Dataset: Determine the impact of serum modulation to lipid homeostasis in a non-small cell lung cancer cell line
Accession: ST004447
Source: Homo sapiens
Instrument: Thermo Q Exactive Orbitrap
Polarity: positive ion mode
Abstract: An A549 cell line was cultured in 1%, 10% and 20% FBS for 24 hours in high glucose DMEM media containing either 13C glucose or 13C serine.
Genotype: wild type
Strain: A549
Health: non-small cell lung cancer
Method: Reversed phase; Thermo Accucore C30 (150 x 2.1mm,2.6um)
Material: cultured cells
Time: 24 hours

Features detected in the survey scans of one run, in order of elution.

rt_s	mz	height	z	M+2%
1237	625.667	1.5e5	-	-
1237	370.331	1.4e5	-	-
1237	853.677	1.4e5	-	-
1237	372.337	1.4e5	-	-
1237	622.596	1.3e5	-	-
1237	679.646	1.2e5	-	-
1237	629.680	1.2e5	-	-
1237	602.622	1.2e5	-	-
1237	590.581	1.2e5	-	-
1237	591.583	1.1e5	-	-
1238	850.674	1.0e6	1	-
1238	810.682	6.6e5	1	-
1238	671.619	4.3e5	1	34
1238	784.666	4.2e5	1	24
1238	584.561	3.8e5	1	-
1238	611.621	3.8e5	1	-
1238	669.612	3.0e5	-	-
1238	844.746	3.0e5	1	-
1238	842.739	2.3e5	1	-
1238	915.264	1.9e5	2	-
1238	681.653	1.9e5	-	-
1238	595.597	1.6e5	-	-
1238	627.674	1.6e5	-	-
1238	610.649	1.5e5	-	-
1238	576.583	1.4e5	-	-
1238	811.718	1.3e5	-	-
1238	621.654	1.1e5	-	-
1238	838.725	5.8e5	1	83
1238	848.759	4.3e5	1	82
1238	846.752	3.6e5	1	-
1238	856.694	3.5e5	1	55
1238	852.772	3.4e5	1	69
1238	618.583	2.8e5	1	-
1238	601.587	2.5e5	1	36
1238	685.666	2.4e5	-	-
1238	617.641	2.1e5	-	-
1238	313.273	2.0e5	-	-
1238	554.581	2.0e5	-	-
1238	581.551	1.7e5	-	-
1238	813.724	1.5e5	-	-
1238	642.605	1.5e5	-	-
1238	325.314	1.5e5	-	-
1238	856.785	1.4e5	-	-
1238	860.708	1.4e5	-	-
1238	623.661	1.3e5	-	-
1238	568.627	1.2e5	-	-
1238	591.546	1.2e5	-	-
1239	631.629	8.4e5	1	-
1239	580.618	8.3e5	1	-
1239	582.625	7.9e5	1	-
1239	584.632	7.4e5	1	-
1239	328.324	6.6e5	1	-
1239	570.584	6.2e5	1	-
1239	572.591	5.6e5	1	-
1239	326.317	5.5e5	1	-
1239	330.330	4.9e5	-	-
1239	833.703	4.9e5	-	-
1239	576.604	4.6e5	1	-
1239	574.598	4.6e5	1	-
1239	637.650	4.2e5	1	-
1239	586.638	4.2e5	-	-
1239	566.573	4.0e5	1	108
1239	651.624	3.9e5	-	-
1239	597.645	3.5e5	1	-
1239	601.659	3.2e5	-	-
1239	324.310	3.0e5	-	-
1239	564.616	2.9e5	-	-
1239	592.567	2.8e5	-	-
1239	595.638	2.8e5	-	-
1239	648.553	2.4e5	-	-
1239	600.594	2.4e5	-	-
1239	602.601	2.3e5	1	-
1239	562.609	2.3e5	-	-
1239	560.602	2.2e5	-	-
1239	593.631	2.2e5	-	-
1239	566.623	2.0e5	-	-
1239	332.337	1.9e5	-	-
1239	552.575	1.8e5	-	-
1239	588.645	1.7e5	-	-
1239	590.560	1.7e5	-	-
1239	558.595	1.6e5	-	-
1239	649.689	1.6e5	-	-
1239	556.589	1.6e5	-	-
1239	622.608	1.5e5	-	-
1239	322.303	1.5e5	-	-
1239	650.560	1.5e5	-	-
1239	346.321	1.5e5	-	-
1239	564.565	1.4e5	-	-
1239	540.534	1.1e5	-	-
1239	655.640	1.1e6	1	-
1239	641.662	8.8e5	1	94
1239	629.622	8.3e5	-	-
1239	653.631	8.0e5	1	-
1239	579.535	7.3e5	1	-
1239	578.611	6.8e5	1	-
1239	645.676	6.6e5	1	-
1239	661.658	6.5e5	1	47
1239	639.656	6.5e5	1	-
1239	633.636	6.5e5	1	68
1239	627.615	6.1e5	1	-
